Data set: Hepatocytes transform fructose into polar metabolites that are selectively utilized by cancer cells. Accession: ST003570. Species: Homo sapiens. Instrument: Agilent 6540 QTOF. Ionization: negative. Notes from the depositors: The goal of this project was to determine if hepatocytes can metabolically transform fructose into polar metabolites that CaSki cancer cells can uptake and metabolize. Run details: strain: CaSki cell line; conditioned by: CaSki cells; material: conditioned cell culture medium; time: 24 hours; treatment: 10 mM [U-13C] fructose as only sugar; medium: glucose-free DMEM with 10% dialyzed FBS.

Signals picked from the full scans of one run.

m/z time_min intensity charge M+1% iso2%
189.946 0.16 2.2e3 - - -
546.833 0.66 1.9e3 - - -
249.979 0.79 3.5e3 - - -
287.147 1.01 3.5e3 - - -
280.139 1.01 2.5e3 - - -
273.131 1.03 2.6e4 2 28 -
274.131 1.03 4.3e3 2 24 -
272.127 1.03 2.1e3 - - -
473.287 1.04 2.1e3 - - -
481.338 1.06 5.2e3 1 37 14
664.316 1.06 3.6e3 1 30 -
636.286 1.06 2.2e3 - - -
465.302 1.06 2.2e3 - - -
653.308 1.06 2.0e3 - - -
298.947 1.08 8.8e4 1 5 5
885.560 1.08 1.2e4 1 58 -
692.348 1.08 2.5e3 - - -
907.543 1.08 2.1e3 1 60 -
327.237 1.09 1.5e4 1 26 -
303.236 1.09 1.1e4 1 26 -
265.152 1.09 6.4e3 - - -
329.250 1.09 3.5e3 1 29 -
305.249 1.09 2.4e3 - - -
255.237 1.11 2.5e5 1 17 2
281.252 1.11 5.8e4 1 20 -
253.221 1.11 2.2e4 1 19 -
279.236 1.11 1.7e4 - - -
482.182 1.11 7.3e3 - - -
447.140 1.11 6.0e3 - - -
241.219 1.11 4.5e3 - - -
267.235 1.11 4.2e3 - - -
483.183 1.11 3.9e3 - - -
301.221 1.11 3.2e3 - - -
277.215 1.11 2.5e3 - - -
337.057 1.11 2.3e3 - - -
227.205 1.13 1.6e4 1 19 -
277.148 1.13 7.1e3 - - -
209.088 1.13 4.4e3 - - -
347.113 1.13 4.2e3 1 21 -
311.297 1.13 2.8e3 - - -
353.053 1.13 2.6e3 - - -
293.180 1.14 2.4e5 1 18 -
283.268 1.14 1.5e5 1 20 3
60.993 1.14 1.5e4 - - -
325.189 1.14 9.9e3 1 23 -
311.174 1.14 9.0e3 1 20 14
339.205 1.14 7.3e3 1 19 -
199.173 1.14 5.6e3 - - -
309.177 1.14 5.6e3 - - -
377.165 1.14 5.5e3 - - -
684.270 1.14 5.5e3 1 33 -
271.231 1.14 3.5e3 1 25 -
915.609 1.14 2.3e3 1 73 -
766.550 1.14 2.2e3 1 59 46
1175.790 1.14 2.2e3 1 67 -
229.057 1.14 2.2e3 - - -
697.298 1.16 2.0e4 1 44 14
712.300 1.16 9.2e3 1 35 13
740.332 1.16 8.2e3 1 39 18
768.364 1.16 4.9e3 1 46 18
498.176 1.16 4.6e3 1 37 -
215.041 1.16 4.1e3 - - -
297.159 1.16 3.3e3 - - -
320.107 1.16 2.7e3 - - -
655.430 1.16 2.2e3 - - -
536.510 1.16 2.1e3 1 57 -
96.976 1.16 2.1e3 - - -
269.141 1.16 2.0e3 - - -
870.597 1.18 7.5e3 - - -
299.262 1.18 5.8e3 - - -
171.141 1.18 5.7e3 1 19 -
868.581 1.18 3.9e3 1 60 -
894.596 1.18 3.5e3 1 59 -
866.565 1.18 3.1e3 1 58 -
896.610 1.18 2.8e3 - - -
646.619 1.18 2.7e3 1 52 -
223.070 1.18 2.2e3 - - -
157.126 1.19 6.5e4 1 10 -
820.581 1.19 1.1e4 1 53 29
848.613 1.19 5.7e3 1 62 -
846.597 1.19 5.3e3 - - -
842.565 1.19 4.3e3 1 52 -
818.565 1.19 4.0e3 - - -
182.989 1.19 3.6e3 - - -
872.614 1.19 3.5e3 - - -
353.233 1.19 3.2e3 - - -
844.580 1.19 2.7e3 - - -
794.565 1.19 2.7e3 1 58 29
498.289 1.19 2.2e3 - - -
289.106 1.21 2.0e4 1 21 -
280.267 1.21 1.6e4 - - -
225.084 1.21 8.4e3 - - -
667.198 1.21 7.5e3 1 44 22
201.025 1.21 6.5e3 - - -
278.253 1.21 3.3e3 - - -
230.998 1.21 2.6e3 - - -
333.095 1.23 1.6e5 1 19 7
192.052 1.23 3.6e4 1 12 5
205.163 1.23 1.7e4 1 20 -
243.996 1.23 1.2e4 - - -
417.079 1.23 7.1e3 1 31 -
329.238 1.23 4.1e3 - - -
873.670 1.23 3.7e3 - - -
355.170 1.23 3.4e3 - - -
355.073 1.23 3.3e3 - - -
395.067 1.23 2.6e3 - - -
265.112 1.24 3.4e4 1 16 -
385.172 1.24 2.8e4 1 26 -
641.217 1.24 1.2e4 1 44 -
156.069 1.24 9.1e3 - - -
323.113 1.24 4.5e3 - - -
218.983 1.24 4.0e3 - - -
307.116 1.26 4.7e5 1 17 6
615.239 1.26 4.0e4 1 39 17
329.098 1.26 2.1e4 1 19 -
351.039 1.26 1.4e4 1 22 -
763.569 1.26 9.8e3 1 49 26
145.051 1.26 8.5e3 - - -
143.110 1.26 6.4e3 - - -
369.091 1.26 5.4e3 - - -
391.096 1.26 4.7e3 - - -
370.109 1.26 4.1e3 - - -
435.061 1.26 2.8e3 - - -
413.083 1.26 2.8e3 - - -
277.021 1.26 2.7e3 - - -
190.054 1.26 2.4e3 - - -
475.059 1.26 2.0e3 - - -
187.010 1.28 1.2e4 1 10 -
514.289 1.28 9.1e3 1 31 16
242.180 1.28 1.9e3 - - -
175.117 1.33 2.0e3 - - -
142.052 1.34 5.8e3 - - -
182.049 1.36 2.7e4 1 13 -
129.058 1.39 1.6e6 1 7 1
163.042 1.39 1.0e5 1 10 -
91.056 1.39 1.8e4 1 8 -
169.051 1.39 5.5e3 - - -
213.042 1.39 4.5e3 - - -
279.086 1.39 3.1e3 - - -
464.307 1.39 2.3e3 - - -
189.115 1.39 2.0e3 - - -
191.131 1.41 2.7e3 - - -
187.100 1.43 9.5e3 - - -
202.111 1.43 4.7e3 - - -
239.111 1.43 2.9e3 - - -
206.085 1.44 5.4e4 1 15 13
262.582 1.44 1.9e4 1 11 -
172.994 1.44 1.2e4 - - -
548.154 1.44 7.9e3 1 30 -
171.014 1.44 3.4e3 - - -
327.082 1.44 3.1e3 - - -
142.016 1.44 2.4e3 - - -
570.137 1.44 2.4e3 - - -
353.053 1.46 6.1e5 1 20 -
526.171 1.46 7.6e4 1 33 11
165.058 1.46 7.3e4 - - -
375.036 1.46 3.3e4 1 19 -
172.101 1.46 1.2e4 - - -
415.028 1.46 1.0e4 - - -
151.042 1.46 6.6e3 - - -
481.000 1.46 4.7e3 - - -
520.993 1.46 2.4e3 - - -
115.042 1.48 3.5e5 1 6 -
192.069 1.48 2.8e5 1 12 -
176.041 1.48 6.6e4 1 10 -
333.095 1.48 5.3e4 1 19 7
351.106 1.48 4.7e4 1 20 -
178.053 1.48 3.6e4 - - -
685.208 1.48 1.9e4 1 44 -
454.116 1.48 1.5e4 - - -
290.109 1.48 1.1e4 - - -
135.047 1.48 8.7e3 - - -
342.101 1.48 8.4e3 - - -
158.085 1.48 7.8e3 - - -
214.052 1.48 6.5e3 - - -
74.025 1.48 5.3e3 - - -
121.031 1.48 5.0e3 - - -
117.052 1.48 4.8e3 - - -
667.198 1.48 4.0e3 - - -
291.104 1.48 3.7e3 - - -
860.272 1.48 2.5e3 - - -
275.049 1.48 2.5e3 - - -
429.634 1.48 2.2e3 - - -
307.116 1.49 2.2e5 1 18 6
228.130 1.49 2.5e4 1 23 -
373.088 1.49 2.1e4 - - -
281.111 1.51 9.9e3 - - -
218.107 1.53 2.4e4 1 13 -
196.941 1.53 3.1e3 - - -
174.960 1.54 7.2e3 - - -
101.990 1.56 2.9e3 - - -
200.945 1.61 2.0e3 - - -
346.875 1.68 2.4e3 - - -
348.873 1.71 2.1e3 - - -
560.880 1.74 5.6e3 1 9 52
115.003 1.91 3.7e3 - - -
294.986 2.04 3.7e3 - - -
256.239 2.04 2.5e3 - - -
165.058 2.06 5.3e3 - - -
444.977 2.06 2.0e3 - - -
